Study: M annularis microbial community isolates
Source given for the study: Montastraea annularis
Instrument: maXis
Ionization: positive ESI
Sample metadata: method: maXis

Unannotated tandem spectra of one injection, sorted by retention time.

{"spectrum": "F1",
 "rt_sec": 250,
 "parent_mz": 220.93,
 "mz_values": [134.94,198.02,118.92,116.74,165.92,214.93,97.97,209.65,189.01,189.13,146.95,207.14,148.94,152.97,180.94,162.94,169.94,133.10],
 "intensity_values": [100.0,54.5,49.6,47.1,46.3,45.5,41.3,40.5,39.7,39.7,38.8,38.8,38.0,37.2,37.2,36.4,36.4,35.5]}

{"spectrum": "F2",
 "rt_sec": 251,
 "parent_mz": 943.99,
 "mz_values": [943.99,622.68,351.14,881.05,566.34,300.23,320.10,780.17,847.25,339.09,846.58,723.32,439.16,323.08,903.56,442.47,665.08,260.10],
 "intensity_values": [100.0,69.1,50.5,50.5,46.7,45.8,45.8,43.9,43.9,42.1,42.1,41.1,40.2,39.3,38.3,37.4,37.4,36.5]}

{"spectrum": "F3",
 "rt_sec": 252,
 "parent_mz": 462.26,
 "mz_values": [462.26,419.22,441.77,439.10,272.89,402.16,393.31,403.32,238.07,352.38,386.34,116.43,215.59,341.13,430.83,437.85,456.16,131.08],
 "intensity_values": [100.0,76.0,75.0,71.9,66.7,66.7,65.6,64.6,63.5,62.5,62.5,61.5,59.4,58.3,57.3,57.3,56.2,55.2]}

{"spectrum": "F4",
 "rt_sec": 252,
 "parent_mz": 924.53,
 "mz_values": [924.52,922.01,923.01,752.44,734.42,789.98,474.17,777.47,910.39,677.98,919.38,145.09,275.11,332.11,880.05,319.07,492.36,533.18],
 "intensity_values": [100.0,69.7,26.6,12.5,10.1,7.9,7.5,7.3,6.9,6.6,6.6,6.4,6.2,6.2,6.1,6.0,6.0,6.0]}

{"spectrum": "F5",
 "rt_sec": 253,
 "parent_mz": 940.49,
 "mz_values": [940.51,270.08,302.05,759.37,794.14,738.38,399.17,841.80,157.31,210.05,721.96,875.53,305.11,273.89,490.36,501.16,835.74,858.65],
 "intensity_values": [100.0,38.8,37.6,37.1,32.9,30.0,27.6,27.6,27.1,27.1,27.1,26.5,25.9,25.3,25.3,25.3,25.3,25.3]}

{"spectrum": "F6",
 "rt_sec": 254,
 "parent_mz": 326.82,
 "mz_values": [285.28,318.49,300.90,241.93,211.18,314.39,327.15,247.92,313.59,225.89,302.94,301.93,306.17,316.07,301.89,106.45,281.58,185.06],
 "intensity_values": [100.0,97.0,94.0,91.1,89.6,85.1,83.6,80.6,79.1,77.6,76.1,74.6,74.6,73.1,71.6,70.2,68.7,67.2]}

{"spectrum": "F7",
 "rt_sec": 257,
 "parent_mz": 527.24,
 "mz_values": [527.23,198.98,325.59,228.58,311.26,462.84,216.99,270.96,466.02,379.86,112.43,495.22,454.82,527.30,392.99,209.98,270.08,467.95],
 "intensity_values": [100.0,68.2,47.7,44.7,44.7,43.2,42.4,40.2,38.6,37.1,36.4,36.4,35.6,35.6,34.1,33.3,32.6,32.6]}

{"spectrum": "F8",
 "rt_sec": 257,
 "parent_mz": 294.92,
 "mz_values": [232.93,172.95,258.91,214.92,275.26,282.91,255.57,270.24,250.94,248.93,294.83,239.94,270.18,233.16,261.42,133.59,261.91,266.93],
 "intensity_values": [100.0,61.9,53.2,51.1,44.6,43.9,41.0,41.0,38.8,38.1,38.1,37.4,37.4,35.3,35.3,34.5,34.5,34.5]}

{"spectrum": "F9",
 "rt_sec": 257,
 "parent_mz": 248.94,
 "mz_values": [212.92,214.94,236.93,233.90,173.90,194.13,227.05,189.19,229.00,192.95,220.92,229.44,194.91,164.43,218.97,210.97,154.95,214.92],
 "intensity_values": [100.0,53.7,50.4,47.1,46.3,46.3,44.7,41.5,41.5,40.6,39.8,38.2,36.6,35.8,35.0,34.2,32.5,31.7]}

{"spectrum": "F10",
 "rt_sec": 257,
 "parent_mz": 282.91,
 "mz_values": [136.93,192.96,250.92,244.94,118.92,246.99,172.95,261.92,184.59,200.04,261.14,185.91,164.46,193.03,244.91,257.92,134.95,252.91],
 "intensity_values": [100.0,79.3,61.3,55.3,52.7,48.7,48.0,47.3,44.0,42.7,42.0,41.3,40.7,40.0,40.0,40.0,39.3,39.3]}

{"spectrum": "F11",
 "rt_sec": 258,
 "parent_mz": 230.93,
 "mz_values": [155.92,191.95,195.47,194.91,203.91,172.41,200.95,144.00,184.45,201.95,166.94,192.93,208.96,152.06,196.94,147.09,215.95,198.97],
 "intensity_values": [100.0,58.3,58.3,57.4,53.7,52.8,51.9,49.1,49.1,48.1,46.3,45.4,44.4,43.5,43.5,42.6,42.6,41.7]}

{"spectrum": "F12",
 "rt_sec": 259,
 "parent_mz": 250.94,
 "mz_values": [234.95,216.94,198.93,230.93,235.95,224.45,198.96,223.93,110.80,155.92,206.94,201.45,156.98,202.26,213.50,233.64,191.94,232.93],
 "intensity_values": [100.0,59.4,48.6,33.5,29.1,26.3,24.3,22.7,22.3,22.3,22.3,20.7,20.3,20.3,19.5,19.5,18.7,18.7]}

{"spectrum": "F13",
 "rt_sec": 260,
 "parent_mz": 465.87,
 "mz_values": [465.74,311.27,295.08,425.86,185.07,242.09,303.19,328.89,456.25,441.11,296.10,215.63,351.14,160.56,179.04,355.88,455.74,219.57],
 "intensity_values": [100.0,88.0,74.7,72.3,71.1,69.9,69.9,69.9,69.9,66.3,65.1,62.7,62.7,61.4,61.4,61.4,60.2,59.0]}

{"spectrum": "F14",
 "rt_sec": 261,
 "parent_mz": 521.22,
 "mz_values": [521.23,521.22,333.83,498.49,427.08,470.85,506.45,252.61,507.50,343.17,307.90,463.85,513.92,480.48,405.55,406.98,465.21,228.98],
 "intensity_values": [100.0,63.8,46.9,46.2,39.4,38.1,36.9,36.3,36.3,35.6,35.0,34.4,33.1,32.5,31.9,31.9,31.9,31.2]}

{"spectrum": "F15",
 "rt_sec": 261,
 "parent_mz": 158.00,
 "mz_values": [142.99,133.98,116.98,106.99,107.96,145.48,124.97,125.48,115.97,138.96,144.99,158.00,125.98,102.09,158.16,106.96,134.98,97.97],
 "intensity_values": [100.0,94.2,85.4,73.8,33.7,30.8,29.7,29.1,28.5,27.9,26.7,26.7,26.2,25.0,24.4,22.1,22.1,20.3]}

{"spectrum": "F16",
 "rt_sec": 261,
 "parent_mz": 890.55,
 "mz_values": [890.55,450.22,695.79,381.31,613.43,848.67,819.07,634.04,700.31,662.68,191.10,778.67,847.05,133.98,641.19,302.14,357.19,778.81],
 "intensity_values": [100.0,71.6,65.7,50.0,46.1,46.1,45.1,44.1,44.1,43.1,42.2,42.2,40.2,39.2,39.2,38.2,38.2,37.3]}

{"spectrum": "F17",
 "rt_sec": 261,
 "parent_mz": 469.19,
 "mz_values": [360.06,228.58,411.16,284.12,378.87,293.62,322.92,405.83,350.68,309.60,404.36,425.03,380.85,389.89,469.20,295.13,302.42,306.90],
 "intensity_values": [100.0,92.8,88.4,85.5,84.1,81.2,79.7,76.8,75.3,73.9,73.9,72.5,71.0,71.0,71.0,69.6,69.6,69.6]}

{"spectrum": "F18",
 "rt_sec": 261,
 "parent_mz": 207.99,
 "mz_values": [184.97,166.96,183.96,156.98,185.64,194.91,173.56,175.96,102.64,186.96,157.94,167.95,198.46,156.94,193.90,134.60,138.97,125.99],
 "intensity_values": [100.0,86.9,78.1,40.6,39.4,37.5,36.3,35.6,34.4,33.7,32.5,32.5,29.4,27.5,27.5,26.9,26.9,26.2]}

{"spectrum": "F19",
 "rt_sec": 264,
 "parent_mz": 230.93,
 "mz_values": [194.91,212.93,140.92,175.11,145.95,220.94,177.62,223.44,174.92,206.44,109.10,191.94,192.94,226.96,137.13,208.95,186.92,135.76],
 "intensity_values": [100.0,87.7,58.5,57.6,49.0,49.0,46.2,46.2,45.3,44.3,42.5,42.5,42.5,42.5,41.5,41.5,39.6,38.7]}

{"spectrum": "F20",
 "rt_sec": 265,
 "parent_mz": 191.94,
 "mz_values": [152.96,190.18,127.48,156.43,175.95,121.44,188.96,131.00,158.49,186.93,174.95,123.26,146.95,95.08,111.12,131.96,177.96,174.97],
 "intensity_values": [100.0,56.6,54.7,54.7,53.8,52.8,48.1,47.2,47.2,47.2,46.2,45.3,42.5,41.5,41.5,41.5,41.5,40.6]}

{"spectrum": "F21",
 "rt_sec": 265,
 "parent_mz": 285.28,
 "mz_values": [251.91,209.21,252.92,216.94,242.90,253.41,172.93,272.91,225.94,281.91,216.38,235.91,198.93,260.91,217.73,269.92,153.13,206.89],
 "intensity_values": [100.0,44.3,41.6,40.9,40.9,40.3,38.9,38.9,38.3,38.3,37.6,36.2,34.9,34.9,34.2,34.2,32.9,32.9]}

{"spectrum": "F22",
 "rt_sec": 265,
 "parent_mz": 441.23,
 "mz_values": [441.23,432.21,249.55,269.92,388.50,191.10,394.55,340.90,156.02,408.86,402.54,416.88,169.09,319.05,342.88,382.89,415.00,406.04],
 "intensity_values": [100.0,79.3,58.5,56.7,54.1,53.2,49.6,47.8,45.0,42.3,40.6,40.6,39.6,39.6,39.6,39.6,39.6,37.8]}

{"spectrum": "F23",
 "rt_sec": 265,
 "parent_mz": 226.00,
 "mz_values": [184.97,166.96,138.97,116.97,174.99,95.41,201.15,201.95,193.95,189.13,104.96,201.09,185.97,163.94,147.92,173.07,202.97,208.00],
 "intensity_values": [100.0,26.6,25.4,19.0,16.5,12.5,12.0,12.0,11.8,11.6,11.4,11.2,10.6,10.4,10.2,10.2,9.9,9.7]}

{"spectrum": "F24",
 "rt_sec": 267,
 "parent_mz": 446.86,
 "mz_values": [407.49,420.25,425.78,294.36,414.86,322.34,443.74,338.90,332.87,399.85,236.11,356.84,364.31,444.72,446.86,198.07,425.85,368.94],
 "intensity_values": [100.0,95.4,92.3,87.7,87.7,86.1,84.6,83.1,81.5,80.0,78.5,78.5,78.5,76.9,76.9,75.4,75.4,72.3]}

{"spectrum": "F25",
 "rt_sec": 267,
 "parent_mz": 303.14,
 "mz_values": [303.14,295.81,209.89,275.04,293.92,294.41,98.99,258.90,282.39,233.92,269.90,299.90,256.14,179.06,226.94,258.94,302.93,231.88],
 "intensity_values": [100.0,47.1,39.7,39.7,39.0,39.0,38.2,38.2,38.2,37.5,37.5,37.5,33.8,33.1,33.1,32.3,32.3,30.9]}

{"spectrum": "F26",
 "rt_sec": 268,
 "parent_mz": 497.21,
 "mz_values": [497.20,419.59,227.56,332.10,496.82,209.09,276.05,185.08,236.05,246.04,256.54,487.22,232.83,384.17,275.38,314.15,197.52,381.85],
 "intensity_values": [100.0,31.2,27.4,25.3,23.6,22.8,22.8,22.4,22.4,22.4,22.4,22.4,21.9,21.9,21.5,21.5,21.1,20.3]}

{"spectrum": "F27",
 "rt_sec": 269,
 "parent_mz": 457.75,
 "mz_values": [457.76,416.85,455.77,360.36,418.33,419.83,221.08,291.91,418.04,398.20,248.91,330.39,331.86,209.01,369.87,403.46,407.87,414.86],
 "intensity_values": [100.0,95.8,77.1,67.7,65.6,63.5,61.5,59.4,56.2,55.2,51.0,51.0,50.0,47.9,47.9,47.9,47.9,47.9]}

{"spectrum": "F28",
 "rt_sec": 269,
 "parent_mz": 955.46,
 "mz_values": [955.46,678.32,412.10,806.67,259.02,641.19,946.45,320.06,858.61,492.09,432.16,338.07,680.34,503.14,319.08,438.11,552.17,731.30],
 "intensity_values": [100.0,56.6,55.9,43.4,41.2,38.2,38.2,37.5,36.0,35.3,33.8,33.1,33.1,32.3,31.6,31.6,31.6,31.6]}

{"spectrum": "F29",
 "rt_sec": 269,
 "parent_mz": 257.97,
 "mz_values": [234.95,216.93,252.95,213.93,256.27,225.88,174.34,214.96,177.90,207.98,221.93,141.24,231.92,242.96,200.59,232.43,230.63,180.92],
 "intensity_values": [100.0,51.7,49.0,47.7,41.1,39.7,39.1,39.1,38.4,37.7,37.7,37.1,36.4,36.4,35.8,35.8,34.4,33.8]}

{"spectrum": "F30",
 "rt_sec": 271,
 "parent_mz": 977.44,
 "mz_values": [977.43,372.09,429.67,418.08,934.64,892.61,362.09,611.87,311.04,681.06,872.81,385.07,396.99,806.62,710.20,737.24,956.44,205.09],
 "intensity_values": [100.0,22.1,22.1,21.1,20.2,19.3,18.8,18.8,18.3,17.4,16.9,16.4,16.4,16.4,16.0,16.0,15.5,15.0]}
